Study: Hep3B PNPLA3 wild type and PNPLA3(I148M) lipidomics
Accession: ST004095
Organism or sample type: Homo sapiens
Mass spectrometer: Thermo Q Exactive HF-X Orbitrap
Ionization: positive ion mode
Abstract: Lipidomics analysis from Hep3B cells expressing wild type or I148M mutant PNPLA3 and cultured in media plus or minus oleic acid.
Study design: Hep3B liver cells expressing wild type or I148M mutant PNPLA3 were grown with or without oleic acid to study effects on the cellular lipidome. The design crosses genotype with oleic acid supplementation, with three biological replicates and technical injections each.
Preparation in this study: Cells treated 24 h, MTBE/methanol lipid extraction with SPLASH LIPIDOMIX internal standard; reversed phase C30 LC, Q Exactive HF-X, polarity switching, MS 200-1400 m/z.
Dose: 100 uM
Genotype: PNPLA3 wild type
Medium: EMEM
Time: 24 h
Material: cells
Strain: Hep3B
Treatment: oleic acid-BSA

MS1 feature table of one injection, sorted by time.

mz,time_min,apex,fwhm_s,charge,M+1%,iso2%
787.6224,19.05,4.0e6,8,1,71,26
1457.0198,19.05,3.7e6,8,1,81,48
682.6134,19.05,1.7e6,6,-,-,-
1375.9616,19.05,9.6e5,11,-,-,-
687.5682,19.05,6.3e5,4,-,-,-
1618.3993,19.05,5.6e5,11,-,-,-
549.4873,19.06,5.3e6,15,-,-,-
369.3512,19.06,4.3e6,9,1,35,-
822.7160,19.06,4.0e6,7,1,68,12
467.4089,19.06,3.9e6,5,1,37,-
881.7391,19.06,3.0e6,5,-,-,-
949.7248,19.06,2.1e6,9,1,52,36
1541.3655,19.06,2.1e6,6,1,109,64
808.7382,19.06,1.5e6,8,-,-,-
759.6723,19.06,1.5e6,37,-,-,-
1546.3189,19.06,1.4e6,6,1,113,45
834.7544,19.06,1.4e6,15,1,79,-
882.7277,19.06,1.2e6,9,-,-,-
786.2248,19.06,1.1e6,5,-,-,-
297.2420,19.06,1.1e6,5,-,-,-
799.2685,19.06,1.0e6,9,-,-,-
760.5243,19.06,9.2e5,6,-,-,-
772.9341,19.06,8.6e5,6,-,-,-
965.6985,19.06,8.5e5,8,-,-,-
966.7011,19.06,8.4e5,7,-,-,-
1520.3040,19.06,8.0e5,4,1,108,-
1366.9736,19.06,7.8e5,11,1,72,-
279.2315,19.06,6.9e5,9,-,-,-
800.2853,19.06,6.8e5,5,-,-,-
495.4404,19.08,5.1e6,6,1,32,-
848.7326,19.08,4.8e6,9,1,62,22
854.7230,19.08,2.0e6,6,-,-,-
999.7426,19.08,2.0e6,5,1,74,-
1021.7977,19.08,1.4e6,6,1,94,36
1515.3505,19.08,1.3e6,5,1,123,45
1519.0343,19.08,9.4e5,31,1,102,-
1015.7144,19.08,9.4e5,4,1,90,-
275.2772,19.08,5.9e5,27,-,-,-
493.4245,19.09,6.2e6,7,1,38,-
1392.9895,19.09,4.5e6,11,1,80,41
750.6959,19.09,2.3e6,5,1,51,-
1567.3792,19.09,2.0e6,6,1,137,91
523.4720,19.09,1.7e6,4,1,33,-
383.3304,19.09,1.2e6,6,-,-,-
982.7846,19.09,1.1e6,4,1,60,-
1000.7988,19.09,7.0e5,10,-,-,-
939.7380,19.09,6.4e5,7,-,-,-
892.7951,19.11,5.9e6,10,1,70,-
813.6366,19.11,5.1e6,11,1,68,23
520.5081,19.11,1.9e6,4,-,-,-
1572.3347,19.11,1.1e6,8,1,104,61
809.7401,19.11,8.8e5,9,-,-,-
974.7278,19.11,7.5e5,4,-,-,-
1001.9035,19.11,6.6e5,23,-,-,-
906.7539,19.12,8.1e6,8,1,74,28
1402.9818,19.12,2.6e6,11,-,-,-
944.8236,19.12,1.5e6,11,-,-,-
778.7624,19.12,1.2e6,4,1,62,-
911.7089,19.12,9.4e5,7,-,-,-
1038.8519,19.12,7.0e5,4,-,-,-
703.5396,19.12,6.4e5,23,-,-,-
1599.3564,19.14,1.1e6,6,1,52,-
1521.0480,19.14,5.6e5,21,-,-,-
350.3261,19.14,5.5e5,25,-,-,-
547.4715,19.15,6.8e6,13,1,42,-
1423.9592,19.15,1.1e6,13,1,97,-
1376.9680,19.15,7.6e5,11,-,-,-
830.7236,19.17,5.9e6,14,1,62,-
1427.9933,19.17,5.9e6,11,1,83,44
839.6519,19.17,4.2e6,11,1,61,-
892.7384,19.17,3.5e6,6,1,73,-
874.7488,19.17,3.1e6,12,1,80,-
1401.9774,19.17,2.9e6,13,-,-,-
882.7531,19.17,1.4e6,11,-,-,-
602.5219,19.17,1.4e6,19,-,-,-
860.7692,19.17,1.4e6,11,-,-,-
1403.9852,19.17,1.2e6,11,-,-,-
801.6907,19.17,7.9e5,19,-,-,-
1483.0352,19.17,7.9e5,16,1,89,-
1479.0079,19.17,7.5e5,12,-,-,-
938.7793,19.17,6.7e5,8,-,-,-
1625.3704,19.17,6.4e5,8,1,68,-
873.6931,19.18,6.9e6,8,1,75,-
1449.9714,19.18,2.5e6,11,1,96,-
946.8368,19.18,2.2e6,16,-,-,-
1593.3954,19.18,1.2e6,14,1,107,-
1669.4259,19.18,9.8e5,7,1,131,62
595.4714,19.18,6.8e5,5,-,-,-
811.9202,19.18,6.6e5,8,-,-,-
930.8474,19.18,6.4e5,5,-,-,-
571.4607,19.18,6.2e5,17,-,-,-
1495.0359,19.20,5.3e6,19,1,92,-
889.6672,19.20,3.3e6,7,1,51,-
1620.4156,19.20,1.3e6,10,1,64,-
520.4438,19.20,9.7e5,12,-,-,-
623.5022,19.20,9.6e5,29,-,-,-
910.7839,19.20,8.3e5,5,-,-,-
679.6340,19.20,7.6e5,36,-,-,-
1700.3999,19.20,6.9e5,4,-,-,-
400.3205,19.20,5.7e5,13,-,-,-
1643.4135,19.20,5.5e5,7,1,114,-
915.6832,19.21,3.6e6,6,1,70,-
601.5185,19.21,3.4e6,14,-,-,-
932.7695,19.21,3.0e6,12,1,82,-
1675.3838,19.21,8.3e5,9,-,-,-
790.5883,19.21,6.1e5,25,-,-,-
821.7317,19.22,6.1e6,15,-,-,-
573.4870,19.22,2.6e6,12,1,36,-
550.4904,19.22,1.9e6,16,-,-,-
214.4086,19.22,1.4e6,14,-,-,-
841.6560,19.22,9.3e5,11,-,-,-
1695.4426,19.22,8.8e5,5,1,94,-
1624.3658,19.22,8.7e5,9,-,-,-
970.8392,19.22,6.0e5,7,-,-,-
824.6814,19.24,6.8e6,12,1,32,-
519.4402,19.24,2.8e6,12,-,-,-
411.3615,19.24,1.4e6,4,-,-,-
876.7555,19.24,1.1e6,11,-,-,-
861.7731,19.24,9.2e5,10,-,-,-
527.4348,19.24,7.3e5,6,-,-,-
330.2634,19.24,6.3e5,13,-,-,-
718.6156,19.24,5.7e5,12,-,-,-
1701.3998,19.24,5.5e5,5,-,-,-
1454.0093,19.25,5.4e6,10,1,88,-
1476.9941,19.25,2.2e6,10,1,57,-
724.6796,19.25,1.7e6,5,1,75,-
754.6913,19.25,1.6e6,6,-,-,-
1619.4107,19.25,1.4e6,10,-,-,-
600.4675,19.25,1.2e6,9,-,-,-
785.6635,19.25,6.7e5,5,-,-,-
681.5953,19.25,6.7e5,27,-,-,-
1682.4113,19.27,1.5e6,4,-,-,-
781.6131,19.27,9.6e5,5,-,-,-
339.2890,19.27,8.5e5,19,-,-,-
467.3149,19.27,8.4e5,5,-,-,-
740.5706,19.27,7.1e5,4,-,-,-
1681.4054,19.27,6.7e5,4,-,-,-
441.2990,19.27,5.8e5,4,-,-,-
885.6724,19.29,4.9e6,5,1,73,22
718.6455,19.29,2.6e6,151,-,-,-
936.7428,19.29,2.2e6,5,1,52,-
901.6477,19.29,2.0e6,6,1,65,-
671.5028,19.29,1.2e6,5,-,-,-
1267.1577,19.29,1.1e6,5,1,98,-
645.4881,19.29,1.1e6,5,-,-,-
399.2516,19.29,1.1e6,7,-,-,-
603.4406,19.29,9.7e5,5,-,-,-
535.3778,19.29,9.5e5,5,-,-,-
1708.4253,19.29,7.8e5,4,-,-,-
391.2835,19.29,6.8e5,62,-,-,-
975.7407,19.30,7.2e6,5,1,64,25
945.8230,19.30,3.2e6,6,-,-,-
991.7146,19.30,3.1e6,5,1,54,30
1475.9863,19.30,2.3e6,10,-,-,-
1456.0168,19.30,2.0e6,11,-,-,-
1026.8117,19.30,1.8e6,5,1,70,-
1250.1362,19.30,1.7e6,5,1,73,-
959.7886,19.30,1.6e6,18,-,-,-
939.7413,19.30,1.1e6,6,1,49,-
713.5493,19.30,9.1e5,5,-,-,-
659.5102,19.30,8.8e5,17,-,-,-
619.5291,19.30,8.4e5,4,-,-,-
739.5682,19.30,7.3e5,7,-,-,-
716.5511,19.30,7.2e5,5,-,-,-
861.6950,19.30,7.1e5,9,1,83,-
383.3301,19.30,5.9e5,6,-,-,-
551.4986,19.30,5.8e5,8,-,-,-
949.7248,19.31,3.2e6,4,1,62,-
965.6996,19.31,1.5e6,4,1,72,-
1407.0036,19.31,1.1e6,13,1,72,39
625.5191,19.31,6.4e5,5,-,-,-
900.7649,19.33,2.7e6,15,1,60,-
1023.8151,19.33,2.5e6,6,1,62,-
1001.7545,19.33,2.2e6,5,1,77,-
886.7468,19.33,1.7e6,9,1,81,-
866.7789,19.33,9.0e5,5,-,-,-
1017.7297,19.33,8.5e5,5,-,-,-
726.6903,19.33,5.9e5,45,-,-,-
952.7406,19.33,5.4e5,5,-,-,-
1433.0215,19.34,3.4e6,12,1,78,43
1497.0499,19.34,3.4e6,19,1,95,53
865.6657,19.34,2.4e6,8,1,68,35
600.5060,19.34,7.2e5,5,-,-,-
995.8460,19.34,6.5e5,5,-,-,-
535.4715,19.36,1.6e6,10,1,48,-
862.7479,19.36,1.3e6,15,1,81,-
827.6509,19.36,9.8e5,11,-,-,-
512.3003,19.36,8.2e5,46,-,-,-
851.9605,19.36,6.3e5,5,-,-,-
915.6836,19.38,5.6e6,7,1,66,-
937.7785,19.38,5.1e6,6,1,67,23
811.6767,19.38,3.4e6,11,1,66,-
951.7843,19.38,2.9e6,6,-,-,-
785.6628,19.38,2.1e6,7,1,69,-
614.4833,19.38,2.0e6,338,-,-,-
507.4401,19.38,1.4e6,6,-,-,-
886.9795,19.38,1.2e6,6,-,-,-
887.7092,19.38,8.0e5,6,-,-,-
495.4401,19.38,7.5e5,6,-,-,-
223.6844,19.38,7.5e5,6,-,-,-
